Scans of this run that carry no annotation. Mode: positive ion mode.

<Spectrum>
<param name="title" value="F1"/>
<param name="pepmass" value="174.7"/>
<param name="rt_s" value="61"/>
<masses>81.4 88.8 102.9 116.7 120.8 138.7 152.7 156.7 158.7 174.7</masses>
<heights>45 49 48 62 69 68 50 65 50 100</heights>
</Spectrum>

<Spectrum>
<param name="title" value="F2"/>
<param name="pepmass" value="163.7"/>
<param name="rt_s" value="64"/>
<masses>63.2 77.9 106.8 114.3 122.8 124.8 124.9 133.8 151.7 152.7</masses>
<heights>37 34 39 38 39 40 34 100 35 37</heights>
</Spectrum>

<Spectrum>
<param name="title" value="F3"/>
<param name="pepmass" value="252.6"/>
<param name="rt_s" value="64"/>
<masses>145.7 163.1 164.7 183.6 198.6 216.6 234.6 235.6 250.5 252.6</masses>
<heights>25 32 22 28 32 36 100 24 27 24</heights>
</Spectrum>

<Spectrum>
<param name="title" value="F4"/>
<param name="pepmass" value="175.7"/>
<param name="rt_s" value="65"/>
<masses>99.2 120.8 134.7 138.7 140.7 152.7 156.7 156.8 158.7 168.7</masses>
<heights>24 24 27 26 28 27 100 24 40 40</heights>
</Spectrum>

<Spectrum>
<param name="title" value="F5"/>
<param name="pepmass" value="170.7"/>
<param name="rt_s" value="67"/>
<masses>82.4 87.9 113.0 116.7 129.7 130.8 134.7 136.7 145.7 151.8</masses>
<heights>54 61 43 59 39 49 100 39 42 41</heights>
</Spectrum>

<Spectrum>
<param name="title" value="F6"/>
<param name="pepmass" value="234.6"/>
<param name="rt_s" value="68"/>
<masses>60.4 97.8 140.7 152.7 174.7 176.7 192.6 198.6 214.6 234.6</masses>
<heights>40 44 40 40 44 41 46 62 45 100</heights>
</Spectrum>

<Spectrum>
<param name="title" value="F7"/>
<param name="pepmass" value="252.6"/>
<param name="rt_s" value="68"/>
<masses>132.5 198.6 200.6 208.6 216.6 224.1 231.1 234.6 235.6 252.6</masses>
<heights>35 77 37 36 60 35 38 100 61 61</heights>
</Spectrum>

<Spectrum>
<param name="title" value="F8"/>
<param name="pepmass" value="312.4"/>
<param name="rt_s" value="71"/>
<masses>85.2 122.9 182.7 243.5 246.5 269.5 273.5 276.5 277.5 294.5</masses>
<heights>32 28 31 32 31 28 40 56 28 100</heights>
</Spectrum>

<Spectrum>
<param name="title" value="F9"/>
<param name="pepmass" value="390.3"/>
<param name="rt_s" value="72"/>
<masses>144.8 148.8 204.7 274.0 290.4 302.4 321.3 329.4 339.7 348.3</masses>
<heights>42 100 54 41 47 48 45 49 42 42</heights>
</Spectrum>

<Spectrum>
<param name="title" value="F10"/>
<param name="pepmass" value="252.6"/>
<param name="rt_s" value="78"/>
<masses>131.8 156.7 180.8 194.6 198.6 199.6 216.6 234.6 235.6 252.6</masses>
<heights>36 47 29 31 57 31 51 100 49 42</heights>
</Spectrum>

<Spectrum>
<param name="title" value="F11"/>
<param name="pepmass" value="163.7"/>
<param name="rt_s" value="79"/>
<masses>46.3 88.8 116.7 124.8 125.3 133.8 136.7 139.8 142.8 155.7</masses>
<heights>53 55 46 53 47 52 45 49 100 41</heights>
</Spectrum>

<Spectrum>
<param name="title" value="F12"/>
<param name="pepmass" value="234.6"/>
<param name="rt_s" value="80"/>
<masses>134.7 158.7 165.6 177.6 182.7 186.6 198.6 216.6 226.7 234.6</masses>
<heights>30 32 32 29 32 33 97 100 29 99</heights>
</Spectrum>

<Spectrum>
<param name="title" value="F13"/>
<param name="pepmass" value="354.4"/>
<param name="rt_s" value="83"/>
<masses>186.6 230.6 236.7 245.5 249.5 262.0 262.5 270.5 278.5 315.4</masses>
<heights>37 100 38 42 33 39 36 40 50 40</heights>
</Spectrum>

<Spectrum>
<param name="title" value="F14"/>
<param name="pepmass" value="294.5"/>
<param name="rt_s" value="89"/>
<masses>179.6 198.6 212.6 230.6 234.6 243.5 252.6 260.5 260.6 294.4</masses>
<heights>39 52 40 100 77 41 37 32 32 44</heights>
</Spectrum>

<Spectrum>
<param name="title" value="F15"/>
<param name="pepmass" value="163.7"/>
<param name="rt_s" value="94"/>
<masses>110.8 115.8 116.7 125.3 125.8 133.8 142.8 143.3 144.8 148.2</masses>
<heights>39 46 51 41 37 88 100 48 42 58</heights>
</Spectrum>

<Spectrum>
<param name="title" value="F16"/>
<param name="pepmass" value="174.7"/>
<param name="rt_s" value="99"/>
<masses>88.8 97.8 133.8 134.7 134.8 138.7 140.7 156.7 161.7 174.7</masses>
<heights>22 25 54 24 40 53 29 100 24 93</heights>
</Spectrum>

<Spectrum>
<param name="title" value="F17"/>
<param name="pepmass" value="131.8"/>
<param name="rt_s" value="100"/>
<masses>110.0</masses>
<heights>100</heights>
</Spectrum>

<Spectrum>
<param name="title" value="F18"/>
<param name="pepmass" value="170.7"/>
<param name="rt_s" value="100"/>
<masses>52.5 88.8 116.7 116.8 130.7 133.8 134.7 135.7 150.7 152.7</masses>
<heights>38 50 100 36 45 53 59 39 41 36</heights>
</Spectrum>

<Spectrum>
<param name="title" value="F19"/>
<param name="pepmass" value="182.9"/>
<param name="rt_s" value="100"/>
<masses>73.4 92.1 97.8 106.8 116.7 133.8 136.7 138.7 155.7 173.7</masses>
<heights>39 38 71 66 45 100 55 40 41 53</heights>
</Spectrum>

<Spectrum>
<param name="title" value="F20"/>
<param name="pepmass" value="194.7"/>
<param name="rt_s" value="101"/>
<masses>57.9 100.8 116.8 120.8 122.8 136.8 138.7 140.7 152.7 176.7</masses>
<heights>41 39 100 38 45 52 39 47 39 50</heights>
</Spectrum>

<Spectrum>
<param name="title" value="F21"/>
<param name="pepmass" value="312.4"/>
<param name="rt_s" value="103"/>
<masses>192.7 214.6 236.0 242.5 258.5 262.5 276.5 278.5 294.5 312.4</masses>
<heights>20 21 19 26 52 23 100 53 38 25</heights>
</Spectrum>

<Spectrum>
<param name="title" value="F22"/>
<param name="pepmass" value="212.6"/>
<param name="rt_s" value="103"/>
<masses>97.8 106.8 116.7 124.8 126.8 133.8 142.8 167.7 194.6 212.6</masses>
<heights>49 57 45 58 46 100 49 52 47 50</heights>
</Spectrum>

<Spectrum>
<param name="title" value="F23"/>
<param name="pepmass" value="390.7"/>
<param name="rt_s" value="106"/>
<masses>148.8 149.8 225.5 248.6 260.5 324.4 341.4 348.3 373.3 390.6</masses>
<heights>100 43 39 37 46 39 43 54 38 42</heights>
</Spectrum>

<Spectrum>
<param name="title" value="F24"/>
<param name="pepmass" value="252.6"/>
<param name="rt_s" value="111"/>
<masses>163.7 180.6 183.6 187.5 198.6 216.6 234.6 235.6 239.5 252.6</masses>
<heights>34 41 36 37 63 89 100 61 38 41</heights>
</Spectrum>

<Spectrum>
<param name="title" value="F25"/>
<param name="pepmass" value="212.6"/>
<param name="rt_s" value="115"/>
<masses>107.3 115.8 120.7 122.8 133.8 142.8 143.8 145.7 156.7 178.6</masses>
<heights>53 100 49 55 48 75 52 50 46 47</heights>
</Spectrum>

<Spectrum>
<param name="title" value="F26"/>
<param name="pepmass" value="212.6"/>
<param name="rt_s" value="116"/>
<masses>106.8 120.8 124.8 125.8 129.9 133.8 134.7 154.2 172.7 173.2</masses>
<heights>43 47 35 32 37 49 35 36 100 45</heights>
</Spectrum>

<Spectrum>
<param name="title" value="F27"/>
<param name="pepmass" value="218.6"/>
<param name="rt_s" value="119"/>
<masses>116.7 134.7 136.7 138.7 140.7 156.7 160.6 166.7 194.6 197.7</masses>
<heights>100 66 36 28 72 37 36 41 35 31</heights>
</Spectrum>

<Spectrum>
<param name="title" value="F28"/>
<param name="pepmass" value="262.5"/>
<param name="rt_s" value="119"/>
<masses>144.1 160.7 170.7 174.7 194.6 198.6 216.6 236.6 238.6 252.6</masses>
<heights>41 46 41 46 48 100 71 47 44 42</heights>
</Spectrum>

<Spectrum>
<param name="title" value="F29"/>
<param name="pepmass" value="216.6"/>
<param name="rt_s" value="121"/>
<masses>100.8 162.7 171.4 172.7 174.7 176.7 192.6 196.6 200.6 212.6</masses>
<heights>90 63 58 56 100 55 52 55 55 64</heights>
</Spectrum>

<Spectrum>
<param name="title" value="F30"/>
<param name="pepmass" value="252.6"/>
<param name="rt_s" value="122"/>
<masses>51.2 97.8 180.6 198.6 199.6 216.6 234.6 235.6 236.6 248.5</masses>
<heights>28 28 41 46 38 56 100 42 34 30</heights>
</Spectrum>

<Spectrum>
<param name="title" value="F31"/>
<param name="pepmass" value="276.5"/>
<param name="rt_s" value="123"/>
<masses>96.8 134.7 160.7 166.7 170.7 172.7 201.6 206.6 220.6 234.6</masses>
<heights>51 68 57 46 57 51 49 66 47 100</heights>
</Spectrum>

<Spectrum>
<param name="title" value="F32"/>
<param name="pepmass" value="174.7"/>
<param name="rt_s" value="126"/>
<masses>48.9 61.0 122.8 124.8 138.7 140.7 156.7 157.7 167.1 174.7</masses>
<heights>34 33 68 33 100 35 81 38 35 90</heights>
</Spectrum>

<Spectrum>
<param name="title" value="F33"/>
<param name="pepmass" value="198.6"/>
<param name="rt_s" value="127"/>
<masses>60.3 66.4 93.5 136.7 138.7 140.7 156.7 158.7 174.7 176.7</masses>
<heights>40 36 34 42 55 37 86 63 100 34</heights>
</Spectrum>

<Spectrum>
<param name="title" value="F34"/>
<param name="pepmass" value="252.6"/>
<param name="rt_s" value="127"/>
<masses>58.7 196.7 198.6 199.6 200.6 211.6 212.6 216.6 234.6 252.6</masses>
<heights>21 21 75 23 49 28 21 24 100 20</heights>
</Spectrum>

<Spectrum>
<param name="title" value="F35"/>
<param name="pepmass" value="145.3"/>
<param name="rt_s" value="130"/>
<masses>97.8 102.8 106.8 116.8 123.8 124.8 133.7 133.8 134.3 142.8</masses>
<heights>52 56 56 50 48 93 48 93 70 100</heights>
</Spectrum>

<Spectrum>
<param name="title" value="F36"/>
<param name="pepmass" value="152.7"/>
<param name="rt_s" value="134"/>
<masses>86.5 102.0 116.7 117.0 130.8 134.7 135.5 135.7 136.5 152.7</masses>
<heights>12 23 60 9 29 100 10 33 7 26</heights>
</Spectrum>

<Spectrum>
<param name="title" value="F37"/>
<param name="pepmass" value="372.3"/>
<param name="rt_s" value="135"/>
<masses>107.1 201.6 228.0 250.5 288.4 318.4 329.9 350.3 354.3 372.3</masses>
<heights>35 30 32 40 38 31 48 48 100 60</heights>
</Spectrum>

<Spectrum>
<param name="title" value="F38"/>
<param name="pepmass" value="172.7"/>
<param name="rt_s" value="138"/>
<masses>79.2 116.7 116.8 124.8 132.3 133.8 134.8 138.7 152.7 156.7</masses>
<heights>42 98 49 52 48 78 44 72 66 100</heights>
</Spectrum>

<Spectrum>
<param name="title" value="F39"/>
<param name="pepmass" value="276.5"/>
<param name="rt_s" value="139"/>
<masses>115.0 134.7 147.3 194.6 196.1 202.1 204.6 212.6 219.5 234.6</masses>
<heights>53 50 49 59 61 77 48 78 50 100</heights>
</Spectrum>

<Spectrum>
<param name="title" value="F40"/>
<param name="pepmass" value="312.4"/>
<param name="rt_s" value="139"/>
<masses>98.5 236.6 262.0 270.5 276.5 286.5 294.4 299.4 308.4 312.4</masses>
<heights>37 43 40 40 52 51 100 45 36 50</heights>
</Spectrum>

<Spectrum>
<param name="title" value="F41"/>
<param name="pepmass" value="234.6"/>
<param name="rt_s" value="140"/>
<masses>105.9 131.2 137.8 146.7 148.8 168.7 196.6 198.6 216.6 234.6</masses>
<heights>42 31 32 34 34 31 34 50 57 100</heights>
</Spectrum>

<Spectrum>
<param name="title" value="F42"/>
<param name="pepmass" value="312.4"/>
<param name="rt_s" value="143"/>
<masses>80.2 206.6 212.0 230.6 269.5 288.4 291.4 294.5 296.4 312.4</masses>
<heights>48 51 58 51 56 54 60 100 50 69</heights>
</Spectrum>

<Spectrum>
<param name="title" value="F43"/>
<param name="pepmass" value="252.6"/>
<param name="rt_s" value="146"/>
<masses>122.9 128.9 136.9 163.8 174.7 193.1 198.6 216.6 234.6 236.6</masses>
<heights>22 21 24 23 20 21 53 41 100 31</heights>
</Spectrum>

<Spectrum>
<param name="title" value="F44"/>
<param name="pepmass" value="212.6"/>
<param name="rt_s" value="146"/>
<masses>65.0 97.8 104.8 122.8 124.8 133.8 139.3 142.8 152.7 163.7</masses>
<heights>43 45 46 100 70 80 45 52 65 43</heights>
</Spectrum>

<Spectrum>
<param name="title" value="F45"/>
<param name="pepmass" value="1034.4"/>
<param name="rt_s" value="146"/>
<masses>66.8 114.9 750.1 754.6 758.7 767.4 859.8 900.5 942.5 943.5</masses>
<heights>35 28 4 35 21 32 32 16 100 29</heights>
</Spectrum>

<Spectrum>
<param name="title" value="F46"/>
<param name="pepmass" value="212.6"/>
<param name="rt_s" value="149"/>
<masses>98.3 107.3 115.8 118.8 124.8 133.8 134.3 142.8 151.7 172.7</masses>
<heights>32 38 37 55 63 100 77 53 30 74</heights>
</Spectrum>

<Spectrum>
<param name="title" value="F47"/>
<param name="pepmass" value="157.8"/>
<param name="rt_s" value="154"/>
<masses>88.8 97.8 106.8 115.8 133.8 134.7 134.8 138.7 142.8 152.7</masses>
<heights>49 27 47 93 100 81 24 24 47 55</heights>
</Spectrum>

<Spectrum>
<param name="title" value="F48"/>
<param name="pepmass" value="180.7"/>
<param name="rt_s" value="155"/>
<masses>95.3 97.0 97.8 106.9 121.9 125.8 133.8 134.8 141.7 174.7</masses>
<heights>36 35 100 28 30 28 28 31 32 28</heights>
</Spectrum>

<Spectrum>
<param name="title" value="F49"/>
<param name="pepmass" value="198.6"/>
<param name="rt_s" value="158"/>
<masses>106.8 116.7 120.8 134.0 135.7 138.7 140.7 156.7 158.7 174.7</masses>
<heights>57 51 56 50 51 100 54 81 89 81</heights>
</Spectrum>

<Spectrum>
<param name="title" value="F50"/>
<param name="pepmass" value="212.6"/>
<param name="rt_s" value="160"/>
<masses>97.8 106.8 115.8 124.8 133.8 134.8 139.7 140.7 142.8 156.7</masses>
<heights>50 100 39 32 42 41 35 33 54 34</heights>
</Spectrum>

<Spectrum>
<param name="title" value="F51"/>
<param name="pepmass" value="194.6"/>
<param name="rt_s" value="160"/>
<masses>45.7 97.8 116.7 127.8 133.8 158.7 163.7 171.8 174.7 176.7</masses>
<heights>47 59 51 53 46 47 100 47 46 49</heights>
</Spectrum>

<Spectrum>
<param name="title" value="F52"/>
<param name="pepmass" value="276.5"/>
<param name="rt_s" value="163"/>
<masses>71.9 118.8 134.7 180.7 198.6 211.1 216.6 217.6 234.6 254.6</masses>
<heights>30 42 50 31 34 34 100 31 43 28</heights>
</Spectrum>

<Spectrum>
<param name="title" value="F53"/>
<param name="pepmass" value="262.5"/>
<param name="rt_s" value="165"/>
<masses>133.8 156.7 171.8 216.6 229.6 231.1 232.6 234.6 235.6 236.6</masses>
<heights>52 44 45 75 56 46 59 100 46 46</heights>
</Spectrum>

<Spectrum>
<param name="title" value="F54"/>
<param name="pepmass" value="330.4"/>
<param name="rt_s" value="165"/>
<masses>119.9 156.6 207.6 215.5 234.5 235.6 251.5 253.5 290.4 307.9</masses>
<heights>53 47 52 58 57 100 58 56 54 62</heights>
</Spectrum>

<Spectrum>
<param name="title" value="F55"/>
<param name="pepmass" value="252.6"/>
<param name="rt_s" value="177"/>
<masses>143.9 174.7 198.6 200.6 201.6 216.6 232.6 234.6 235.6 252.6</masses>
<heights>30 28 100 47 39 29 30 85 29 29</heights>
</Spectrum>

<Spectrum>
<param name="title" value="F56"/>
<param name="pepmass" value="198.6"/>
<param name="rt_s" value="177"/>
<masses>100.2 116.7 120.6 138.7 140.7 148.6 156.7 158.7 174.7 176.7</masses>
<heights>36 35 27 100 37 30 68 64 96 26</heights>
</Spectrum>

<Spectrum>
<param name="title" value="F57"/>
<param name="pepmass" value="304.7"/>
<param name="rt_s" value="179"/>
<masses>135.9 147.8 195.1 217.1 226.7 262.5 263.5 281.5 301.8 304.7</masses>
<heights>54 54 60 57 52 62 52 56 58 100</heights>
</Spectrum>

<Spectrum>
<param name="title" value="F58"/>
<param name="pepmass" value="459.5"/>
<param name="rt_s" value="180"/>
<masses>119.9 172.8 190.8 191.8 201.8 233.8 314.1 341.7 413.6 436.4</masses>
<heights>100 32 31 31 35 33 36 33 43 33</heights>
</Spectrum>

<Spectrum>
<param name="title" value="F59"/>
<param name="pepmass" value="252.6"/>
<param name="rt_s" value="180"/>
<masses>62.2 106.8 192.6 198.6 203.6 209.6 216.1 216.6 234.6 252.6</masses>
<heights>25 25 26 64 24 28 26 54 100 33</heights>
</Spectrum>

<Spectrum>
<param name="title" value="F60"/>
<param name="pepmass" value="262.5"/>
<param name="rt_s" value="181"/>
<masses>108.0 134.7 143.8 157.8 158.8 196.6 202.6 218.6 234.6 239.8</masses>
<heights>48 92 52 45 47 49 47 55 100 67</heights>
</Spectrum>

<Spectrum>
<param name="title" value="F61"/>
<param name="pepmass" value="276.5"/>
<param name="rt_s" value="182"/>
<masses>116.8 128.8 130.8 146.8 152.7 170.7 172.7 198.6 213.6 226.2</masses>
<heights>53 45 43 43 46 41 49 100 49 47</heights>
</Spectrum>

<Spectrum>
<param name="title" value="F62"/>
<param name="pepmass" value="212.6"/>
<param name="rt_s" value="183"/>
<masses>99.3 104.8 106.8 108.9 115.8 133.8 134.3 142.8 162.2 184.7</masses>
<heights>42 41 82 41 86 100 45 73 44 42</heights>
</Spectrum>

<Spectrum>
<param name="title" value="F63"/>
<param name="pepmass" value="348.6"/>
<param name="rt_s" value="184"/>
<masses>188.7 253.5 260.5 261.2 261.5 290.4 295.8 313.5 346.8 348.6</masses>
<heights>29 29 34 28 30 30 32 32 32 100</heights>
</Spectrum>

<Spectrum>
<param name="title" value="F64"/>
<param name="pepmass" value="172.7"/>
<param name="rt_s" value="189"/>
<masses>109.8 124.8 124.9 125.3 133.8 134.3 134.7 138.7 156.7 170.7</masses>
<heights>29 28 30 30 30 26 40 39 100 29</heights>
</Spectrum>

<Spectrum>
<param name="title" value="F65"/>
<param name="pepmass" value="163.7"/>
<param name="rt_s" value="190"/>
<masses>56.7 62.7 106.8 115.8 116.4 118.9 124.8 130.3 133.8 142.8</masses>
<heights>35 28 36 33 29 39 35 34 100 51</heights>
</Spectrum>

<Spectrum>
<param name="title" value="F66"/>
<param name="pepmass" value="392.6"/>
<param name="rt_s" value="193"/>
<masses>139.8 148.8 169.8 204.8 260.1 278.3 283.4 286.5 310.9 392.6</masses>
<heights>33 29 29 25 30 24 26 26 27 100</heights>
</Spectrum>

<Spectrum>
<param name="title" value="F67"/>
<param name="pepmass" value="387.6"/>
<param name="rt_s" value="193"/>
<masses>62.0 177.8 246.5 261.5 263.1 270.6 275.5 282.4 346.8 359.8</masses>
<heights>45 43 36 38 38 34 39 100 35 53</heights>
</Spectrum>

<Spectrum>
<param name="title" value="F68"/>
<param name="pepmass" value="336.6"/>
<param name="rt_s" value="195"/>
<masses>149.9 165.8 223.8 234.6 276.5 294.5 300.4 304.4 310.4 312.4</masses>
<heights>43 52 39 49 48 38 47 50 43 100</heights>
</Spectrum>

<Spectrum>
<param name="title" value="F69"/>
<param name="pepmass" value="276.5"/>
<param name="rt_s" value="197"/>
<masses>116.7 134.7 152.7 196.1 198.6 230.6 234.6 235.6 249.0 263.5</masses>
<heights>37 40 53 44 51 40 100 44 38 34</heights>
</Spectrum>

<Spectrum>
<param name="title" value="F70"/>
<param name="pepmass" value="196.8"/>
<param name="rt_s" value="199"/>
<masses>100.8 116.8 120.8 138.7 140.7 156.7 158.7 167.7 174.7 175.7</masses>
<heights>44 43 41 64 44 100 59 42 100 42</heights>
</Spectrum>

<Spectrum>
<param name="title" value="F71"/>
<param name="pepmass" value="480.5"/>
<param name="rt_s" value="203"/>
<masses>157.8 172.9 200.8 222.8 261.6 314.5 404.2 424.2 442.6 480.5</masses>
<heights>14 14 16 14 14 14 18 16 18 100</heights>
</Spectrum>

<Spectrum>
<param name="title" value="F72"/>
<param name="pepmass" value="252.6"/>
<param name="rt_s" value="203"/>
<masses>118.9 156.7 173.3 198.6 208.6 218.6 234.6 242.9 252.6 252.6</masses>
<heights>30 29 31 100 33 33 86 31 37 30</heights>
</Spectrum>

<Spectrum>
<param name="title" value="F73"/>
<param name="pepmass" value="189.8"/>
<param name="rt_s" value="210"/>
<masses>104.6 114.2 119.9 134.7 158.3 159.8 165.3 166.3 174.8 184.8</masses>
<heights>62 64 60 90 90 62 63 100 82 85</heights>
</Spectrum>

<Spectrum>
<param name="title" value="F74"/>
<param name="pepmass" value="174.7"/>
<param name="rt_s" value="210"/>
<masses>82.8 97.8 100.2 103.9 133.8 138.7 142.8 156.7 164.2 174.7</masses>
<heights>43 38 44 42 39 60 43 100 43 62</heights>
</Spectrum>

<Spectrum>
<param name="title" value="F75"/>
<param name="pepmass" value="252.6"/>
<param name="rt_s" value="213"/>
<masses>138.7 145.5 198.6 200.6 203.6 205.2 216.6 234.6 235.6 252.6</masses>
<heights>30 25 52 47 26 35 32 100 28 48</heights>
</Spectrum>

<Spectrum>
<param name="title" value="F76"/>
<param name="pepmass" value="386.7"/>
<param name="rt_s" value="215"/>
<masses>134.5 140.8 146.1 196.8 204.8 245.5 252.7 316.7 344.3 366.8</masses>
<heights>23 28 25 29 100 27 24 23 30 25</heights>
</Spectrum>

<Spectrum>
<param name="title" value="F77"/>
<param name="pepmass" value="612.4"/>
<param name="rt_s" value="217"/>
<masses>176.8 285.7 391.7 420.3 428.2 450.2 500.6 509.1 612.1 612.4</masses>
<heights>6 6 9 7 8 11 8 6 5 100</heights>
</Spectrum>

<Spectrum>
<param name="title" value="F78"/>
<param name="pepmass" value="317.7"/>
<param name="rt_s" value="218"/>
<masses>119.9 164.6 172.9 180.7 196.6 232.7 242.5 251.6 276.5 290.7</masses>
<heights>64 74 75 67 100 71 75 93 65 70</heights>
</Spectrum>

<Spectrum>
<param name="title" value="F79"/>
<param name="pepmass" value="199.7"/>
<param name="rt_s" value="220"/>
<masses>90.9 106.8 122.8 134.7 138.7 140.7 156.7 174.7 175.7 194.7</masses>
<heights>36 29 46 35 87 56 43 100 32 31</heights>
</Spectrum>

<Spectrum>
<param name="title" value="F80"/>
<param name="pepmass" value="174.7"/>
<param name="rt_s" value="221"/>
<masses>88.8 106.8 133.8 138.7 139.7 142.8 155.7 156.7 158.7 174.7</masses>
<heights>32 39 34 57 57 32 32 100 32 68</heights>
</Spectrum>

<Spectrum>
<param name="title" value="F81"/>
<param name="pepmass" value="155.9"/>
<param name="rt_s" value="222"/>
<masses>97.8 106.8 115.8 116.4 116.7 120.8 124.8 133.8 134.3 152.7</masses>
<heights>47 100 35 27 27 34 13 67 35 19</heights>
</Spectrum>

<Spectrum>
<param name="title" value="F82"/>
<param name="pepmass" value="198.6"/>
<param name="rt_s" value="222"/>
<masses>55.6 94.6 120.4 120.8 138.7 140.7 156.7 158.7 174.7 176.7</masses>
<heights>32 31 32 45 69 51 100 40 89 63</heights>
</Spectrum>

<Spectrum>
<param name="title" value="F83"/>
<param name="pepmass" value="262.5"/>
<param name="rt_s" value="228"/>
<masses>177.8 196.6 199.9 200.9 204.6 204.8 206.6 218.6 228.3 244.5</masses>
<heights>39 51 100 34 35 51 34 54 39 91</heights>
</Spectrum>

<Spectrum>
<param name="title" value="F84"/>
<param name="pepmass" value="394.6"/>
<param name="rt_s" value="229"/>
<masses>132.9 143.9 145.9 219.9 297.4 312.4 323.3 343.9 346.7 347.3</masses>
<heights>100 59 54 52 51 66 53 63 53 52</heights>
</Spectrum>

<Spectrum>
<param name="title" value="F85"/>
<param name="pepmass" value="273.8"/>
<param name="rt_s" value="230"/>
<masses>105.9 125.9 144.8 158.7 170.7 180.3 180.8 216.6 234.6 248.8</masses>
<heights>30 26 29 27 27 31 27 49 100 27</heights>
</Spectrum>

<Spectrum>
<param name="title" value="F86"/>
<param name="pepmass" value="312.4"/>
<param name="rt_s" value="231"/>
<masses>99.9 132.9 148.8 205.6 226.7 243.1 258.5 276.5 277.5 294.4</masses>
<heights>47 38 38 43 44 41 40 100 40 58</heights>
</Spectrum>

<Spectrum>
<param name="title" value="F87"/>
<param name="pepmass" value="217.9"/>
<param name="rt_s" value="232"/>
<masses>63.6 69.2 85.8 105.9 106.9 116.7 119.2 199.9 202.6 217.9</masses>
<heights>34 32 36 64 39 57 33 52 41 100</heights>
</Spectrum>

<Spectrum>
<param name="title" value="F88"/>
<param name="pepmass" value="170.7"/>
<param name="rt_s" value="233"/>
<masses>51.6 116.7 124.9 129.8 131.8 133.8 134.7 142.8 151.5 152.7</masses>
<heights>34 100 42 27 27 29 54 29 27 39</heights>
</Spectrum>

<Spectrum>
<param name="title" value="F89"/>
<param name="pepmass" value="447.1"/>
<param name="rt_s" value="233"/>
<masses>130.9 132.9 167.8 176.8 294.7 311.9 341.3 387.8 408.7 443.5</masses>
<heights>40 100 35 34 34 35 39 47 34 42</heights>
</Spectrum>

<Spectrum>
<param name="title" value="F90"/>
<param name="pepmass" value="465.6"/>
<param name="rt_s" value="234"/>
<masses>124.9 176.8 184.2 199.8 230.8 250.7 284.7 336.7 345.4 391.7</masses>
<heights>32 31 34 27 28 25 28 100 31 29</heights>
</Spectrum>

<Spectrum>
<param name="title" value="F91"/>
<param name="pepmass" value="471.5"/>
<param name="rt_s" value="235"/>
<masses>90.9 132.9 143.8 355.3 378.3 400.5 412.2 412.6 468.5 471.5</masses>
<heights>23 23 54 20 26 23 25 24 31 100</heights>
</Spectrum>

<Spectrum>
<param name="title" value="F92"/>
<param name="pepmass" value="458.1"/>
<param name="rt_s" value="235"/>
<masses>69.0 132.9 176.8 318.3 349.3 350.3 352.3 413.5 418.2 438.2</masses>
<heights>42 100 61 48 54 44 47 47 48 45</heights>
</Spectrum>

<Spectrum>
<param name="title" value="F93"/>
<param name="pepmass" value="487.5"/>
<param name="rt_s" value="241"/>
<masses>119.9 156.0 183.9 249.9 260.4 282.4 390.3 428.2 446.2 487.5</masses>
<heights>35 39 37 40 37 40 38 62 37 100</heights>
</Spectrum>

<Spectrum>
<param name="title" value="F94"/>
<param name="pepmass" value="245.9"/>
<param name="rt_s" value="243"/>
<masses>108.9 180.7 183.1 193.6 199.9 209.6 213.1 216.6 230.6 239.6</masses>
<heights>26 33 23 38 51 34 48 44 24 100</heights>
</Spectrum>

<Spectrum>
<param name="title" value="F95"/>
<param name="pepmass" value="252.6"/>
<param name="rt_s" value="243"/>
<masses>67.4 75.9 144.9 191.6 198.6 204.0 212.6 216.6 234.6 252.6</masses>
<heights>21 26 23 22 30 22 23 22 100 23</heights>
</Spectrum>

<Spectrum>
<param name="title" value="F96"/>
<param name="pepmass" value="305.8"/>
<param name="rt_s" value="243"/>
<masses>131.9 145.9 155.9 160.6 199.6 199.9 205.6 243.8 269.5 305.8</masses>
<heights>39 50 64 20 20 37 23 100 21 24</heights>
</Spectrum>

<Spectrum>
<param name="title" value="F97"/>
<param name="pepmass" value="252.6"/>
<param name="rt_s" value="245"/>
<masses>89.8 128.9 176.7 182.2 198.6 211.6 216.6 218.5 234.6 235.6</masses>
<heights>36 38 36 48 100 41 60 40 60 36</heights>
</Spectrum>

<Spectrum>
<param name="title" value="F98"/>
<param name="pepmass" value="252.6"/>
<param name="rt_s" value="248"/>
<masses>152.8 198.6 200.6 202.6 209.1 209.7 216.6 234.6 240.1 252.5</masses>
<heights>39 100 37 43 36 41 94 92 37 45</heights>
</Spectrum>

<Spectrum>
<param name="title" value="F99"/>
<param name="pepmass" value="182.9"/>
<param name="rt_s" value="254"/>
<masses>45.3 58.4 88.8 98.8 104.8 111.8 134.8 143.3 163.7 172.7</masses>
<heights>56 52 100 56 50 58 51 61 54 57</heights>
</Spectrum>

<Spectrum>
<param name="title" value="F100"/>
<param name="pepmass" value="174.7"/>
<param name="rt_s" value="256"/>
<masses>59.7 96.3 97.8 133.8 138.7 143.8 152.7 155.8 156.7 157.7</masses>
<heights>20 20 18 25 38 26 27 22 100 24</heights>
</Spectrum>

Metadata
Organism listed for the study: Bryozoans and Tunicates
Mass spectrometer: maXis
Preparation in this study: Extracted with ethyl acetate and methanol; UPLC-MS/MS on a Bruker maXis qTOF.
Study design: Benthic interaction samples (mostly bryozoans and tunicates) were collected from ARMS plates in Moorea.
Extract: ethyl acetate and methanol
Setting: ARMS plates, Moorea, Pacific Ocean
Method: UPLC-MS/MS qTOF maXis
Dataset: Moorea Interactions 2014 UPLC-MS/MS qTOF Maxis
